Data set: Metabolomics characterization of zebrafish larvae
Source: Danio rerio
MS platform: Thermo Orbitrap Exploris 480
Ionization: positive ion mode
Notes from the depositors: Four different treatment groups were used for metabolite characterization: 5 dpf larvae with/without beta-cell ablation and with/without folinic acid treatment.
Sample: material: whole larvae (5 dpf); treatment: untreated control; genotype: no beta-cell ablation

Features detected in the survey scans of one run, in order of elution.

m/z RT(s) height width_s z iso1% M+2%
164.038 372 1.2e5 5 - - -
412.165 372 1.2e5 3 - - -
644.401 372 1.1e5 8 - - -
233.095 372 1.1e5 5 - - -
524.309 372 1.1e5 4 - - -
416.153 372 1.1e5 5 - - -
88.022 372 9.6e4 9 - - -
188.092 372 9.6e4 15 - - -
323.124 372 9.3e4 3 - - -
332.331 373 7.7e5 5 1 24 -
330.060 373 4.4e5 5 - - -
289.158 373 3.5e5 5 1 23 -
344.075 373 2.8e5 3 - - -
392.128 373 2.8e5 3 - - -
286.140 373 2.5e5 4 - - -
154.043 373 2.1e5 4 - - -
176.092 373 2.1e5 4 - - -
362.207 373 2.0e5 5 - - -
182.067 373 1.6e5 14 - - -
328.132 373 1.5e5 3 - - -
239.070 373 1.3e5 4 - - -
393.214 373 1.3e5 4 - - -
364.099 373 1.2e5 4 - - -
254.160 373 1.1e5 5 - - -
233.113 373 1.1e5 4 - - -
258.054 373 1.1e5 4 - - -
398.191 373 9.8e4 15 - - -
169.061 373 9.2e4 4 - - -
312.119 373 9.2e4 5 - - -
262.038 374 7.3e5 4 1 10 -
156.077 374 6.6e5 5 1 8 -
216.044 374 4.6e5 4 - - -
182.102 374 3.6e5 3 - - -
330.130 374 2.9e5 5 - - -
165.076 374 1.7e5 3 - - -
289.139 374 1.5e5 5 - - -
302.117 374 1.4e5 4 - - -
489.232 374 1.4e5 5 - - -
485.236 374 1.2e5 3 - - -
146.081 374 1.1e5 3 - - -
393.175 374 1.0e5 3 - - -
409.208 374 8.8e4 4 - - -
159.058 374 8.0e5 3 - - -
139.050 374 6.5e5 5 - - -
402.358 374 5.7e5 5 1 22 -
399.338 374 4.8e5 3 1 35 -
187.057 374 3.2e5 4 - - -
443.286 374 3.1e5 5 1 19 -
704.274 374 2.9e5 3 - - -
399.260 374 2.8e5 5 - - -
372.347 374 2.3e5 5 - - -
457.146 374 2.3e5 5 - - -
340.150 374 1.7e5 4 - - -
304.300 374 1.7e5 4 - - -
255.134 374 1.6e5 7 - - -
252.038 374 1.6e5 6 - - -
284.331 374 1.5e5 5 - - -
330.337 374 1.5e5 8 - - -
72.026 374 1.3e5 3 - - -
153.041 374 1.2e5 3 - - -
713.347 374 1.1e5 3 - - -
493.266 374 1.0e5 5 - - -
310.083 374 1.0e5 4 - - -
333.122 374 9.5e4 3 - - -
346.310 374 9.3e4 6 - - -
86.060 374 8.8e4 8 - - -
379.159 375 8.0e5 5 1 17 -
342.239 375 7.8e5 7 1 20 -
192.069 375 5.0e5 5 - - -
166.086 375 3.1e5 12 - - -
416.250 375 3.0e5 4 - - -
227.102 375 2.9e5 5 - - -
281.161 375 2.7e5 4 - - -
319.246 375 2.1e5 5 - - -
374.204 375 2.1e5 4 - - -
219.098 375 1.9e5 5 - - -
212.067 375 1.8e5 5 - - -
428.373 375 1.8e5 4 - - -
378.149 375 1.7e5 14 - - -
158.067 375 1.4e5 5 - - -
459.130 375 1.4e5 4 - - -
301.096 375 1.4e5 4 - - -
542.355 375 1.3e5 5 - - -
197.129 375 8.7e4 5 - - -
267.134 376 2.7e5 4 1 27 -
299.105 376 2.3e5 5 - - -
508.277 376 2.2e5 5 1 35 -
312.156 376 2.1e5 5 - - -
304.226 376 1.9e5 7 - - -
373.245 376 1.8e5 5 - - -
316.223 376 1.7e5 5 - - -
275.171 376 1.5e5 4 - - -
168.072 376 1.5e5 5 - - -
182.081 376 1.4e5 9 - - -
329.128 376 1.3e5 5 - - -
133.072 376 1.2e5 13 - - -
336.068 376 1.0e5 3 - - -
306.145 376 9.5e4 3 - - -
249.127 376 7.9e5 4 1 13 -
223.108 376 7.2e5 4 - - -
351.337 376 4.9e5 4 1 29 -
476.251 376 4.5e5 4 1 26 -
332.218 376 3.2e5 5 1 15 -
252.073 376 2.7e5 5 - - -
362.287 376 2.3e5 6 - - -
196.064 376 1.9e5 4 - - -
431.105 376 1.6e5 4 - - -
236.139 376 1.5e5 4 - - -
455.240 376 1.5e5 3 - - -
275.143 376 1.4e5 5 - - -
200.092 376 1.4e5 5 - - -
286.311 376 1.3e5 5 - - -
261.154 376 1.2e5 4 - - -
338.171 376 1.1e5 6 - - -
325.321 376 1.0e5 3 - - -
352.124 376 9.8e4 5 - - -
275.161 376 9.5e4 5 - - -
241.080 376 9.2e4 4 - - -
213.160 376 8.8e4 6 - - -
224.082 377 6.6e5 5 - - -
246.029 377 6.0e5 5 - - -
272.186 377 3.9e5 3 - - -
263.139 377 3.0e5 4 - - -
397.129 377 2.8e5 5 1 18 -
226.097 377 2.6e5 5 - - -
183.185 377 2.3e5 4 - - -
274.274 377 1.9e5 5 - - -
252.123 377 1.6e5 9 - - -
430.389 377 1.3e5 5 - - -
215.133 377 1.2e5 3 - - -
285.101 377 9.9e4 4 - - -
478.267 377 9.1e4 3 - - -
324.155 377 8.8e4 3 - - -
288.192 378 3.9e5 5 1 14 -
459.282 378 2.5e5 5 1 28 -
439.292 378 2.0e5 4 - - -
258.170 378 1.3e5 13 - - -
155.054 378 1.1e5 7 - - -
261.144 378 1.1e5 6 - - -
226.118 378 1.1e5 4 - - -
294.145 378 5.6e5 3 1 15 -
229.182 378 3.8e5 4 - - -
318.202 378 3.3e5 4 - - -
306.191 378 2.8e5 5 - - -
298.097 378 2.6e5 25 - - -
346.055 378 2.6e5 12 - - -
188.128 378 2.0e5 14 - - -
412.210 378 1.6e5 7 - - -
221.096 378 1.5e5 5 - - -
304.187 378 1.4e5 5 - - -
487.288 378 1.2e5 5 - - -
413.276 378 1.2e5 4 - - -
409.243 378 1.0e5 3 - - -
260.222 378 9.9e4 20 - - -
341.352 378 8.7e4 5 - - -
213.116 379 7.8e5 3 1 14 -
328.223 379 4.9e5 5 - - -
609.264 379 1.9e5 3 - - -
306.049 379 1.8e5 14 - - -
195.092 379 9.9e4 3 - - -
225.049 379 9.0e4 21 - - -
274.101 380 5.3e5 4 1 17 -
292.129 380 2.8e5 5 - - -
355.369 380 2.5e5 4 - - -
199.144 380 1.3e5 3 - - -
323.181 380 1.3e5 4 - - -
251.106 380 1.3e5 4 - - -
202.038 380 1.2e5 3 - - -
411.131 380 1.1e5 8 - - -
361.139 380 9.8e4 5 - - -
112.051 380 7.0e5 12 - - -
389.149 380 5.9e5 5 1 13 -
314.207 380 3.3e5 5 1 19 -
408.122 380 3.0e5 17 - - -
296.158 380 2.7e5 3 - - -
546.488 380 2.6e5 9 1 41 -
205.071 380 2.5e5 15 - - -
290.171 380 1.4e5 14 - - -
385.245 380 1.1e5 5 - - -
187.060 380 1.1e5 12 - - -
230.059 380 9.4e4 5 - - -
182.190 380 9.1e4 3 - - -
205.041 380 9.1e4 3 - - -
363.166 381 7.3e5 4 1 16 -
403.198 381 4.1e5 5 1 22 -
174.185 381 3.7e5 3 - - -
315.127 381 2.2e5 4 - - -
645.361 381 9.4e4 8 - - -
305.113 382 1.5e5 5 - - -
304.212 382 1.4e5 9 - - -
337.143 382 2.0e5 20 1 27 -
280.129 382 1.9e5 5 - - -
283.129 382 1.8e5 4 - - -
156.636 382 1.2e5 5 - - -
219.134 382 1.0e5 6 - - -
258.124 383 7.7e5 4 1 19 -
229.111 383 6.5e5 4 - - -
245.092 383 5.6e5 4 1 14 -
270.120 383 4.1e5 9 1 17 -
254.125 383 3.8e5 7 - - -
159.092 383 1.7e5 4 - - -
435.214 383 9.5e4 3 - - -
276.070 384 4.1e5 8 1 13 -
345.192 384 2.3e5 3 - - -
285.156 384 1.5e5 8 - - -
307.096 384 1.1e5 8 - - -
248.097 384 9.3e4 19 - - -
119.061 384 8.8e4 3 - - -
152.047 384 1.5e5 10 - - -
162.046 384 1.5e5 7 - - -
227.070 384 1.0e5 8 - - -
306.153 384 1.0e5 6 - - -
237.123 385 3.5e5 4 1 11 -
429.271 385 3.2e5 7 1 22 -
156.152 385 2.8e5 3 - - -
829.555 385 2.1e5 15 - - -
288.142 385 1.1e5 5 - - -
285.083 385 1.1e5 5 - - -
410.129 386 1.6e5 17 - - -
274.238 386 1.4e5 16 - - -
186.058 386 1.3e5 23 - - -
429.100 386 1.2e5 12 - - -
167.011 386 1.1e5 9 - - -
259.086 387 7.9e5 8 - - -
247.094 387 6.6e5 16 - - -
328.134 387 1.5e5 6 - - -
359.229 387 1.5e5 12 - - -
245.177 387 1.3e5 10 - - -
304.082 387 1.1e5 6 - - -
205.082 387 1.1e5 7 - - -
558.329 387 1.1e5 16 - - -
136.062 387 3.4e5 33 - - -
214.163 387 2.7e5 5 - - -
227.064 387 2.6e5 5 - - -
302.196 387 2.5e5 7 1 16 -
252.109 387 2.1e5 24 - - -
404.145 387 1.7e5 5 - - -
234.062 387 1.7e5 6 - - -
359.125 387 1.6e5 25 - - -
129.066 387 1.5e5 23 - - -
153.139 387 1.0e5 4 - - -
264.090 387 9.7e4 6 - - -
206.067 387 9.3e4 10 - - -
252.073 388 6.5e5 8 1 10 -
159.146 388 1.3e5 3 - - -
159.028 388 8.8e4 7 - - -
300.075 389 3.4e5 6 - - -
209.104 389 2.3e5 7 - - -
246.145 389 2.1e5 11 - - -
305.092 389 1.5e5 6 - - -
312.061 389 1.4e5 7 - - -
273.102 389 1.1e5 8 - - -
559.151 389 1.1e5 5 - - -
675.372 389 9.5e4 8 1 45 -
314.146 389 9.1e4 6 - - -
189.087 389 6.1e5 7 1 8 -
278.093 389 4.3e5 8 - - -
220.087 389 3.6e5 7 - - -
198.105 389 3.6e5 8 - - -
307.044 389 3.2e5 6 - - -
268.089 389 1.5e5 5 - - -
298.114 389 1.5e5 7 - - -
564.168 389 1.1e5 5 - - -
327.141 389 1.0e5 7 - - -
295.084 389 8.8e4 5 - - -
211.069 390 7.9e5 7 1 11 -
348.104 390 5.6e5 5 1 13 -
300.116 390 1.8e5 5 - - -
187.108 390 1.8e5 5 - - -
166.072 390 1.4e5 6 - - -
210.103 390 1.0e5 4 - - -
442.120 391 3.7e5 5 1 14 -
420.138 391 3.6e5 5 - - -
447.136 391 1.9e5 5 - - -
425.155 391 1.8e5 5 - - -
149.628 391 1.4e5 5 - - -
145.047 391 1.1e5 8 - - -
294.145 391 9.6e4 7 - - -
314.161 391 6.2e5 4 1 18 -
262.130 391 1.2e5 11 - - -
192.159 391 8.7e4 4 - - -
244.129 392 3.0e5 7 1 9 -
197.115 392 2.1e5 7 - - -
298.249 392 1.0e5 5 - - -
744.219 392 1.0e5 3 - - -
300.181 392 9.8e4 7 - - -
170.129 392 9.6e4 23 - - -
265.075 393 3.4e5 8 1 9 -
273.121 393 2.3e5 7 - - -
268.129 393 1.5e5 8 - - -
177.123 393 1.0e5 3 - - -
637.189 393 8.7e4 5 - - -
153.054 393 6.7e5 7 1 6 -
162.059 393 4.6e5 7 - - -
219.134 393 2.7e5 9 1 14 -
168.051 393 2.6e5 7 - - -
210.110 393 1.9e5 7 - - -
163.109 393 1.8e5 7 - - -
153.041 393 1.5e5 7 - - -
761.456 393 8.9e4 5 - - -
387.112 394 3.3e5 7 - - -
186.112 394 2.5e5 7 - - -
760.223 394 1.4e5 5 - - -
394.197 394 1.1e5 6 - - -
190.013 395 5.8e5 9 - - -
357.177 395 5.0e5 5 1 13 -
655.183 395 1.7e5 4 - - -
326.092 395 1.2e5 7 - - -
283.129 395 1.0e5 8 - - -
279.180 395 9.3e4 16 - - -
504.171 396 6.9e5 6 1 24 -
244.154 396 4.7e5 7 1 14 -
389.141 396 4.0e5 5 1 14 -
392.126 396 1.6e5 7 - - -
388.116 396 9.2e4 6 - - -
154.138 397 3.2e5 8 - - -
235.108 397 3.1e5 7 1 13 -
218.081 397 1.9e5 7 - - -
343.086 397 1.2e5 4 - - -
258.109 397 1.1e5 7 - - -
526.176 397 6.0e5 3 1 26 -
345.102 397 5.4e5 5 1 14 -
82.053 397 4.4e5 12 - - -
411.125 397 4.1e5 5 1 24 -
213.187 397 2.8e5 5 - - -
194.118 397 2.1e5 38 - - -
188.176 397 1.4e5 22 - - -
89.731 397 1.1e5 4 - - -
178.123 397 9.9e4 19 - - -
202.034 398 4.1e5 9 - - -
157.076 398 4.0e5 7 - - -
287.088 398 1.7e5 6 1 29 -
330.060 398 1.0e5 28 - - -
311.117 398 9.6e4 5 - - -
146.060 399 6.0e5 7 - - -
206.094 399 3.3e5 6 - - -
314.208 399 3.1e5 9 1 20 -
303.154 399 1.8e5 7 - - -
200.197 399 9.7e4 13 - - -
194.092 399 8.9e4 7 - - -
158.084 399 4.1e5 7 - - -
160.037 399 3.6e5 5 - - -
170.060 399 3.5e5 7 - - -
221.092 399 3.1e5 7 - - -
296.149 399 2.7e5 6 - - -
198.062 399 2.5e5 8 - - -
219.076 399 1.7e5 7 - - -
218.128 399 1.5e5 7 - - -
175.086 399 1.1e5 6 - - -
189.069 399 1.1e5 9 - - -
365.128 399 1.0e5 4 - - -
237.087 399 1.0e5 5 - - -
192.105 399 9.9e4 5 - - -
409.187 400 3.5e5 4 1 31 -
156.040 400 2.8e5 7 - - -
144.081 400 2.1e5 9 - - -
227.079 400 1.9e5 7 - - -
130.065 400 1.5e5 9 - - -
160.076 400 1.3e5 7 - - -
346.155 400 1.3e5 5 - - -
143.073 400 1.2e5 7 - - -
497.163 401 7.2e5 6 1 22 -
220.083 401 5.7e5 7 1 10 -
307.144 401 3.3e5 5 1 27 -
475.179 401 2.3e5 7 - - -
194.067 401 1.2e5 8 - - -
261.072 401 1.2e5 8 - - -
278.048 401 9.2e4 8 - - -
178.134 402 6.7e5 5 1 9 -
239.090 402 3.4e5 8 - - -
262.119 402 2.9e5 4 - - -
167.083 402 2.5e5 3 - - -
224.103 402 1.0e5 6 - - -
317.106 402 9.4e4 6 - - -
86.096 403 5.1e5 2 - - -
176.113 403 4.5e5 7 - - -
274.176 403 2.0e5 5 - - -
403.173 403 1.6e5 5 - - -
248.077 403 1.4e5 7 - - -
716.207 403 1.4e5 6 - - -
149.060 403 6.2e5 6 - - -
72.081 403 3.0e5 24 - - -
103.054 403 2.8e5 7 - - -
239.113 403 2.5e5 6 - - -
131.049 403 2.5e5 7 - - -
77.091 403 2.2e5 18 - - -
441.136 403 2.0e5 3 - - -
190.086 403 1.7e5 7 - - -
430.162 403 1.5e5 11 - - -
107.049 403 1.4e5 5 - - -
518.213 403 1.1e5 4 - - -
196.047 403 9.5e4 7 - - -
167.083 404 2.4e5 5 - - -
89.620 404 2.3e5 5 - - -
379.149 404 1.5e5 7 - - -
116.071 404 1.4e5 42 - - -
210.050 404 1.1e5 7 - - -
89.731 404 1.1e5 9 - - -
369.113 404 9.5e4 4 - - -
519.220 405 6.9e5 6 1 26 -
